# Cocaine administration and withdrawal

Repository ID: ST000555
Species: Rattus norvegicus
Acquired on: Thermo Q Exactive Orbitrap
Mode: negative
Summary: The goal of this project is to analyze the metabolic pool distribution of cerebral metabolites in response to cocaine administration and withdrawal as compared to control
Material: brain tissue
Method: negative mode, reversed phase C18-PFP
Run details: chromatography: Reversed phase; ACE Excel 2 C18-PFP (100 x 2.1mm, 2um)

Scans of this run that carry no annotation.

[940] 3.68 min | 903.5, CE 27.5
         m/e      rel_int
=========================
       885.4        10000
       619.4         4102
       562.4         4048
       754.4         3784
       886.5         3628
       789.6         2935
       732.5         2700
       505.3         2446
       755.4         1823
       641.4         1672
       454.2         1631
       397.3         1575
       585.4         1503
       567.4         1438
       620.3         1311
       733.4         1224
       738.3         1198
       511.4         1127
       470.3         1122
       790.7         1103
       584.3         1006
       510.3          990

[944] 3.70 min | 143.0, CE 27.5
         m/e      rel_int
=========================
       143.0        10000
        99.0          161
       125.1          148

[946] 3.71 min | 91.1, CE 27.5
         m/e      rel_int
=========================
        91.0        10000
        71.0          655
        59.0          517
        89.0          355

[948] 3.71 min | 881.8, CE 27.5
         m/e      rel_int
=========================
       848.1        10000
       821.9         6211
       826.3         3486
       792.7         2268
       848.9         1225
       843.5         1113
       793.6          890
       766.6          664
       844.1          637
       775.8          556
       788.5          536
       708.6          438
       867.5          432
       870.0          418
       850.2          323

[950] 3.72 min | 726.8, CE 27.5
         m/e      rel_int
=========================
       711.4        10000
       707.2         1096
       696.6          902
       695.6          867
       706.5          667
       713.1          634
       708.3          609
       700.0          480
       710.5          443
       674.2          424
       702.0          398
       715.4          365
       483.6          344

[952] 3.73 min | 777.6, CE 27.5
         m/e      rel_int
=========================
       762.0        10000
       757.7         1544
       726.1         1017
       717.0          928
       764.2          504
       766.3          454
       758.6          343

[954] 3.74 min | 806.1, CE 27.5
         m/e      rel_int
=========================
       790.6        10000
       786.8          742
       789.9          740
       786.1          719
       794.9          473

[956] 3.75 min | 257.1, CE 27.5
         m/e      rel_int
=========================
       239.1        10000
       195.1         5166
       240.1         1355
       196.3          561

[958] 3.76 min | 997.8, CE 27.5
         m/e      rel_int
=========================
       774.7        10000
       773.9         9805
       745.6         5029
       988.7         2412
       710.2         1981
       765.2         1921
       719.3         1815
       831.7         1537
       897.6         1360
       738.7         1217
       746.6         1174
       822.6         1103
       832.5          925
       979.8          799
       775.5          749
       648.4          737
       736.6          707
       966.8          701
       960.1          688
       823.5          556
       717.5          469
       720.5          439

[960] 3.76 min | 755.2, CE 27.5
         m/e      rel_int
=========================
       739.9        10000
       735.7         1346
       744.2         1050
       739.2          773

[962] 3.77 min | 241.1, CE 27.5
         m/e      rel_int
=========================
       198.0        10000
       199.1         1219
       197.0          484
       241.0          311

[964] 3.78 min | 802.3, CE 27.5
         m/e      rel_int
=========================
       768.8        10000
       757.7         4973
       786.8         4158
       775.7         3809
       769.6         2188
       791.1         1522
       764.3         1460
       785.7         1238
       779.9         1215
       758.6         1107
       708.6          978
       767.4          661
       764.9          627
       753.2          560
       776.5          554
       516.8          529
       766.3          475
       782.3          463
       687.3          365
       787.5          350
       660.0          328
       748.6          311
